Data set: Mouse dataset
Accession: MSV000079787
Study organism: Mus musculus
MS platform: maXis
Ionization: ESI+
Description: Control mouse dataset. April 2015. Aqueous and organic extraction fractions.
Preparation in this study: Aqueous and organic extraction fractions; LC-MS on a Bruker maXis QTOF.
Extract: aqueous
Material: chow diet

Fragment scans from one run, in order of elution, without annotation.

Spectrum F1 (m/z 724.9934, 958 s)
"m/z","RelativeIntensity"
"217.0825","1439"
"254.0482","1439"
"357.9144","1510"
"379.7365","1415"
"380.7339","2123"
"405.1313","1439"
"416.2750","1533"
"435.2753","1604"
"469.3121","1746"
"479.9826","1698"
"484.3134","1746"
"487.0063","1462"
"545.8737","1415"
"627.9231","1415"
"635.3909","1627"
"642.9282","1627"
"667.4459","2004"
"692.2019","1604"
"701.5062","1510"
"706.7217","2571"
"707.2266","1650"
"709.9761","1486"
"710.1511","1627"
"710.2311","3254"
"710.3864","1816"
"710.4804","1792"
"713.4644","1698"
"721.4852","1981"
"721.7361","4292"
"721.9854","2358"
"722.1932","1604"
"723.4553","1792"
"724.9908","10000"

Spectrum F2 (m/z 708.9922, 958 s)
"m/z","RelativeIntensity"
"133.0827","4485"
"331.2133","3452"
"387.2349","3857"
"397.2425","4663"
"415.9302","3364"
"417.7585","2959"
"467.7914","3005"
"477.3179","3499"
"482.7860","2781"
"493.3160","3093"
"496.8586","2959"
"526.3362","3140"
"547.3694","3228"
"555.4288","3049"
"569.3849","3049"
"611.3815","2959"
"654.5821","2781"
"663.1849","2825"
"665.4573","2871"
"670.4466","2781"
"670.9311","3452"
"673.9502","2959"
"695.3944","3274"
"695.4563","3005"
"698.2524","2959"
"702.7772","3586"
"706.1496","3452"
"706.4590","2915"
"706.7205","3723"
"706.7712","3767"
"706.7904","3005"
"706.8140","5830"
"706.9764","8340"
"707.2323","10000"
"707.2916","2871"

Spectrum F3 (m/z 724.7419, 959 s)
"m/z","RelativeIntensity"
"209.8020","1811"
"313.8581","1917"
"322.9635","2388"
"373.2296","1785"
"380.2435","2021"
"401.2548","2021"
"427.2777","1837"
"503.3234","1837"
"509.3171","1785"
"519.8179","1864"
"533.0325","2047"
"540.3634","1864"
"684.9543","1889"
"688.1990","1732"
"701.4711","1837"
"703.4207","2284"
"707.2263","1889"
"707.9622","1732"
"709.4828","1680"
"709.5570","1707"
"710.6230","1837"
"720.5626","1837"
"720.6210","2178"
"720.8030","2021"
"721.2444","3150"
"721.4973","4907"
"721.7387","3176"
"721.9852","3045"
"722.2227","1968"
"724.7390","10000"

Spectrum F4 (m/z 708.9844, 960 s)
"m/z","RelativeIntensity"
"147.0893","2576"
"157.0996","2313"
"365.1089","3582"
"371.2444","2947"
"373.8835","2351"
"409.7674","2686"
"415.9339","2837"
"459.7978","2388"
"469.3163","2725"
"475.8034","2462"
"488.8199","2612"
"504.3236","2537"
"505.3454","2388"
"541.7059","2686"
"554.8846","2351"
"649.9463","2388"
"686.8036","3098"
"687.5233","2761"
"692.7258","2500"
"695.6671","2649"
"699.9518","2874"
"706.1449","2910"
"706.4822","2351"
"706.5630","2686"
"706.7274","7798"
"706.9703","10000"
"707.2475","2313"
"707.4565","4180"

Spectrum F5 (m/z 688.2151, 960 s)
"m/z","RelativeIntensity"
"201.1216","1011"
"239.1545","1119"
"381.2349","822"
"395.2457","849"
"402.2640","836"
"419.2613","1011"
"482.3120","1428"
"521.0938","822"
"525.0447","944"
"527.1642","970"
"539.3507","822"
"545.7201","930"
"547.2598","1038"
"613.7260","862"
"637.4292","876"
"652.7349","1307"
"663.3641","1024"
"670.4441","903"
"673.4608","849"
"673.9525","1860"
"683.6254","903"
"684.4485","1051"
"684.7137","3086"
"684.9549","2008"
"685.2090","2426"
"685.2516","903"
"685.4753","916"
"686.3966","836"
"686.4948","862"
"688.2155","10000"

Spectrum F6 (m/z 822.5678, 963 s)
"m/z","RelativeIntensity"
"305.9819","1250"
"339.9739","1142"
"345.9669","1401"
"358.2417","1164"
"402.9826","1142"
"422.7560","1250"
"437.2870","1121"
"438.7823","1293"
"467.2961","1315"
"467.8039","1315"
"468.3163","1337"
"479.3110","1121"
"496.3216","1616"
"524.3195","1337"
"546.3848","1616"
"564.3712","1337"
"585.8718","1293"
"588.9686","1185"
"603.8947","1594"
"611.7305","1422"
"641.4045","1272"
"690.4536","1509"
"699.4882","1142"
"725.7322","1401"
"729.4739","1531"
"736.5002","1315"
"742.2310","1401"
"747.7555","1638"
"766.7978","1444"
"783.0358","1379"
"804.0648","1272"
"818.5727","1272"
"819.5563","1466"
"819.7274","1229"
"820.5596","1703"
"822.5638","10000"

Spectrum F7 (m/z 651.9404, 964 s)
"m/z","RelativeIntensity"
"132.9907","2307"
"247.0574","2174"
"351.2244","2240"
"379.7435","1906"
"438.2692","2274"
"453.2781","2174"
"454.2447","1973"
"467.5494","2475"
"474.9719","2541"
"487.8358","2006"
"496.3388","1939"
"496.8222","1939"
"526.6822","2340"
"533.8636","2106"
"554.3803","2875"
"569.4316","2139"
"583.4121","2374"
"648.3936","2240"
"648.4420","3644"
"648.6960","3711"
"648.9367","2006"
"649.1669","2507"
"651.9371","10000"

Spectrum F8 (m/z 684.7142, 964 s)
"m/z","RelativeIntensity"
"157.1094","5154"
"185.1166","5546"
"223.1529","6637"
"251.1724","5000"
"389.2464","5546"
"424.7798","5469"
"445.2845","5234"
"449.9622","4920"
"479.3105","5391"
"482.3173","7188"
"493.3018","5623"
"507.3554","5783"
"536.3635","5783"
"554.3724","5314"
"556.6948","5077"
"561.3628","5783"
"612.7491","4920"
"635.9316","5154"
"641.9029","5234"
"643.4216","5000"
"648.4446","5783"
"654.7386","5154"
"679.4418","6952"
"681.4354","5154"
"682.0381","5154"
"682.2097","4920"
"684.7161","10000"

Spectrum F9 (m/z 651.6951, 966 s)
"m/z","RelativeIntensity"
"231.1159","1361"
"317.1736","1927"
"319.0975","1293"
"372.2338","1361"
"389.2509","1951"
"408.2563","1473"
"409.2629","1293"
"416.2742","1315"
"419.9204","1270"
"438.2816","1361"
"446.9530","1473"
"467.8206","1338"
"486.9881","1542"
"504.3027","1293"
"518.6697","1497"
"525.8625","1700"
"584.8888","1383"
"603.8940","1565"
"619.4026","1293"
"635.4047","1293"
"647.9325","1451"
"648.1757","1428"
"648.2314","1951"
"648.4360","1451"
"648.6842","2766"
"648.9252","1565"
"649.1882","3311"
"649.4792","1565"
"651.6929","10000"

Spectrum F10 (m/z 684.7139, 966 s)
"m/z","RelativeIntensity"
"347.2188","3635"
"351.8774","3422"
"366.9080","4064"
"404.8429","3850"
"405.9280","4223"
"419.2683","4544"
"429.3034","4118"
"487.6556","3955"
"497.3325","3796"
"554.3963","3422"
"569.3815","4704"
"598.3801","9197"
"603.7473","3955"
"612.4044","3529"
"627.9019","3422"
"641.9357","3581"
"652.7947","3955"
"667.4597","3474"
"681.2327","3529"
"681.7367","3635"
"684.7139","10000"

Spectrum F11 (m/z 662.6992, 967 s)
"m/z","RelativeIntensity"
"137.1144","620"
"158.9688","692"
"166.1233","744"
"175.0041","703"
"216.1448","723"
"335.2053","640"
"383.1096","785"
"430.7728","661"
"431.2893","764"
"438.2884","754"
"458.2834","682"
"467.3172","764"
"496.3268","734"
"502.6639","703"
"518.3481","713"
"525.3495","723"
"526.3535","661"
"585.3848","671"
"603.3856","661"
"630.1433","661"
"634.4221","661"
"643.8816","661"
"659.7277","775"
"660.4237","703"
"661.1813","734"
"662.6998","10000"

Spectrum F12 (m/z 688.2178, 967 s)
"m/z","RelativeIntensity"
"172.1043","721"
"308.1927","585"
"354.9755","814"
"366.2565","551"
"396.9364","568"
"400.9154","619"
"407.9194","602"
"453.2994","585"
"460.3129","543"
"484.3213","585"
"508.3557","645"
"525.3622","755"
"540.8439","992"
"554.8744","806"
"567.8843","577"
"575.9138","619"
"605.0881","577"
"612.4156","1077"
"641.9535","551"
"651.7964","619"
"656.9151","585"
"668.0720","585"
"672.9781","585"
"673.7282","577"
"673.9401","823"
"676.7264","568"
"684.4346","687"
"684.7128","1136"
"684.9527","1433"
"685.2192","1001"
"686.1910","873"
"688.2153","10000"

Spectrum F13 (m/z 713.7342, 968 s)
"m/z","RelativeIntensity"
"380.2440","1634"
"396.9245","1960"
"411.2545","1784"
"412.9190","1709"
"419.2642","1609"
"450.3044","1634"
"459.2894","1684"
"534.3284","1860"
"544.9757","1834"
"562.3600","1759"
"563.3688","1684"
"592.8951","1609"
"612.3918","1609"
"673.6984","3016"
"673.9761","1885"
"674.2178","3041"
"688.4463","1935"
"691.4155","1860"
"695.3775","1684"
"698.9140","1759"
"698.9727","3343"
"699.2116","2010"
"699.2354","1658"
"699.4685","3545"
"699.7227","1735"
"702.2274","1960"
"710.2217","3091"
"710.2596","1935"
"710.4757","3494"
"710.6517","1911"
"710.7342","3996"
"711.0004","1935"
"711.2286","1834"
"713.7299","10000"

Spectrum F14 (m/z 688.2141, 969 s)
"m/z","RelativeIntensity"
"238.9171","544"
"284.8123","515"
"366.2334","726"
"428.8704","515"
"438.2815","878"
"451.2844","551"
"482.8155","522"
"511.3318","740"
"527.1437","769"
"554.3560","609"
"598.4057","653"
"619.7546","588"
"627.4031","573"
"652.1743","530"
"654.6518","544"
"673.4579","544"
"673.6909","537"
"684.0872","515"
"684.2486","530"
"684.9626","878"
"685.2128","769"
"685.4628","813"
"685.5632","501"
"686.4753","755"
"688.2152","10000"

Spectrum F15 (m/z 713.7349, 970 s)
"m/z","RelativeIntensity"
"189.0253","2026"
"268.8163","2089"
"306.1937","2184"
"344.2211","2056"
"365.1044","2089"
"429.9466","2152"
"434.7593","2372"
"445.2712","2056"
"494.3274","2342"
"497.3098","2089"
"504.3425","2277"
"525.3443","2848"
"553.3185","2595"
"571.2464","2626"
"576.3805","2026"
"651.9249","2405"
"670.1922","2184"
"670.4601","3227"
"695.9698","3418"
"698.9608","3448"
"699.4588","2056"
"710.1544","2310"
"710.2240","3829"
"710.4532","4335"
"710.7196","5284"
"711.4739","3069"
"711.5552","2658"
"711.7251","2689"
"713.7297","10000"

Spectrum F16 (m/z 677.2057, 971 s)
"m/z","RelativeIntensity"
"215.1392","1947"
"223.8041","2158"
"252.8720","1605"
"284.8079","1790"
"290.6786","2211"
"359.1758","1685"
"371.2473","1710"
"394.9816","1763"
"428.2892","1685"
"432.2731","1605"
"438.2837","1790"
"460.3174","2000"
"466.3105","1895"
"466.8005","2158"
"512.1854","1658"
"537.6682","1895"
"583.4081","2106"
"597.3917","1685"
"662.6748","1815"
"662.7133","2316"
"662.9319","1685"
"672.8173","1790"
"673.4265","2554"
"673.6977","1605"
"674.0309","1685"
"674.1844","3157"
"674.2411","1763"
"674.4274","1710"
"674.4575","1869"
"674.5468","1947"
"674.7338","1815"
"675.4470","5107"
"677.2111","10000"

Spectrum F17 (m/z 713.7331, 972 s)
"m/z","RelativeIntensity"
"200.8249","1046"
"244.1677","942"
"277.9345","1016"
"338.9907","942"
"365.1060","1709"
"380.7405","1016"
"409.2536","942"
"429.2883","1119"
"435.9470","1075"
"454.6731","1090"
"511.3349","972"
"513.9484","987"
"526.3550","1016"
"528.3093","928"
"533.3395","987"
"536.3730","1031"
"577.3755","957"
"673.6986","972"
"673.9745","972"
"677.7153","1119"
"678.4305","987"
"695.6965","972"
"696.3904","1134"
"698.9880","1812"
"699.2130","972"
"699.4798","1959"
"699.7089","1090"
"699.9716","1472"
"708.9727","1119"
"709.9799","2283"
"710.2215","2681"
"710.4731","1768"
"710.6782","1311"
"710.7185","1738"
"711.4761","942"
"713.7316","10000"

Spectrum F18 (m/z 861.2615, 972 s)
"m/z","RelativeIntensity"
"158.9607","1348"
"216.1388","768"
"267.1801","792"
"284.8249","698"
"322.7877","721"
"365.1097","945"
"380.2439","828"
"380.7447","721"
"402.8263","733"
"409.7623","1324"
"415.7708","745"
"418.2906","839"
"440.7892","792"
"467.2869","1158"
"480.1342","709"
"583.8898","863"
"584.4123","863"
"641.9330","780"
"642.4374","745"
"670.9451","756"
"713.9573","685"
"715.4791","804"
"772.5140","685"
"779.5079","685"
"795.5499","922"
"820.0569","733"
"837.2382","945"
"837.9243","1017"
"841.4701","685"
"841.5105","721"
"841.8029","768"
"842.1226","721"
"842.2422","815"
"849.3689","898"
"857.5660","839"
"861.2540","10000"

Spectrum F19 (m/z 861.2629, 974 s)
"m/z","RelativeIntensity"
"216.9275","1605"
"226.9520","1692"
"233.1709","846"
"248.1567","748"
"257.9550","705"
"283.0178","1334"
"286.1735","673"
"319.9159","662"
"351.2133","738"
"365.1133","889"
"392.8550","694"
"420.4020","814"
"438.2946","705"
"449.2956","726"
"464.9711","716"
"496.3212","694"
"497.8032","726"
"554.3636","673"
"554.8709","705"
"566.1119","683"
"582.4273","694"
"584.4034","1301"
"612.9021","1356"
"626.7557","683"
"632.9592","738"
"641.9283","1139"
"776.8380","802"
"784.2107","683"
"786.4918","748"
"820.2967","748"
"841.9130","2429"
"842.2419","1334"
"842.5972","835"
"845.5572","998"
"857.5987","738"
"861.2592","10000"

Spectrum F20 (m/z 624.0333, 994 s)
"m/z","RelativeIntensity"
"393.9704","280"
"413.9762","245"
"415.9716","205"
"455.9863","256"
"475.9905","337"
"477.9868","547"
"540.0046","1252"
"558.0165","420"
"622.0287","10000"
"624.0324","253"

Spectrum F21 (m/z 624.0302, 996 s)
"m/z","RelativeIntensity"
"331.9533","216"
"393.9681","267"
"415.9697","220"
"455.9858","247"
"475.9921","403"
"477.9888","455"
"540.0062","1071"
"558.0170","424"
"622.0289","10000"
"624.0314","217"

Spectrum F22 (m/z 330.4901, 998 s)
"m/z","RelativeIntensity"
"128.8677","1071"
"145.9679","1085"
"146.8763","904"
"156.8675","1877"
"156.8945","862"
"157.8999","1071"
"163.8808","890"
"168.9617","904"
"172.8632","6758"
"173.8645","1141"
"178.9298","918"
"181.0284","876"
"186.8696","1364"
"190.8725","10000"
"198.8270","862"
"200.8645","1335"
"201.8630","2878"
"202.8704","3088"
"203.8755","1043"
"204.8852","1113"
"208.8802","3506"
"208.9465","946"
"216.9202","890"
"218.8712","2351"
"226.8911","4006"
"228.8672","1390"
"233.8951","932"
"236.8751","876"
"242.9147","946"
"246.8611","3894"
"262.8453","1015"
"264.8704","3074"
"265.8657","1447"
"282.8790","904"
"286.9037","904"
"309.1569","1057"

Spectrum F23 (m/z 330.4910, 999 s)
"m/z","RelativeIntensity"
"114.8744","1084"
"124.9674","828"
"128.8713","869"
"144.8677","634"
"156.8838","1451"
"162.8696","1605"
"164.8964","624"
"172.8625","3823"
"173.8564","654"
"174.8763","930"
"186.9029","787"
"188.8647","675"
"189.8749","818"
"190.8730","10000"
"200.8683","1942"
"201.8621","1104"
"202.8700","798"
"204.8769","941"
"208.8798","3999"
"214.8849","787"
"218.8653","1493"
"219.8925","1002"
"222.8823","654"
"226.8949","2280"
"226.9948","716"
"234.8274","706"
"236.8755","1135"
"237.9086","685"
"238.8926","726"
"241.9284","624"
"246.8608","992"
"251.8377","716"
"264.8672","1125"
"265.8709","624"
"272.8871","634"
"298.8581","634"

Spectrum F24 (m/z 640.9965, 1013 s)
"m/z","RelativeIntensity"
"102.9001","4722"
"131.0031","4629"
"136.0532","6572"
"152.0561","4722"
"157.1012","4907"
"204.9687","5093"
"212.1075","4722"
"241.9435","6021"
"259.1573","6758"
"266.9652","6851"
"300.0148","5464"
"309.8988","5186"
"338.2057","5928"
"347.3027","6113"
"356.0546","5000"
"373.8967","4907"
"402.7808","4629"
"411.8017","4722"
"429.8255","5186"
"440.6956","4629"
"442.9001","5278"
"453.3864","6387"
"460.1878","4814"
"463.3050","4907"
"482.1448","5278"
"489.3911","5278"
"491.2068","6572"
"495.4238","5835"
"498.7383","6851"
"517.8384","6294"
"534.9472","4907"
"562.1199","5093"
"602.0593","10000"
"610.0400","4814"
"622.0582","5649"
"624.9953","5649"

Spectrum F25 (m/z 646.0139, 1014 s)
"m/z","RelativeIntensity"
"121.0822","1022"
"150.0601","1564"
"308.9465","1002"
"326.8539","1002"
"352.3689","982"
"381.3142","1022"
"384.8551","1162"
"393.8084","1082"
"400.8260","1102"
"407.4675","1323"
"412.9094","1082"
"417.2394","942"
"440.2820","1143"
"445.3789","1042"
"446.5305","942"
"448.2648","1062"
"449.2261","1383"
"460.8626","1243"
"462.7059","1783"
"468.1415","1243"
"481.7446","1143"
"485.8928","1042"
"489.3647","982"
"501.9302","982"
"502.4565","982"
"503.4428","982"
"511.1303","1022"
"514.8491","1002"
"536.1815","1362"
"538.7746","1042"
"543.9562","982"
"561.9830","1403"
"570.4457","1122"
"584.0444","1283"
"587.8984","982"
"644.0106","10000"

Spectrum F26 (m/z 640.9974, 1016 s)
"m/z","RelativeIntensity"
"128.9904","5415"
"144.8929","5322"
"152.0585","6328"
"154.9979","4771"
"189.9561","5415"
"228.1173","4678"
"276.9521","5044"
"297.1155","5322"
"337.1962","4863"
"347.1914","4954"
"349.4200","5781"
"387.8594","5229"
"407.3992","5137"
"407.4434","4954"
"431.4692","5688"
"439.0301","5962"
"444.8624","5503"
"445.8200","5044"
"459.0656","5503"
"460.8497","6147"
"492.0010","5137"
"495.4595","6328"
"497.2372","5503"
"514.3389","8530"
"515.9515","5415"
"518.0035","7158"
"524.8619","4771"
"526.0590","5137"
"530.0148","4954"
"536.9283","5869"
"546.0237","4678"
"581.9961","5322"
"602.0271","10000"
"602.1027","5137"
"603.0457","4954"
"622.0165","7246"
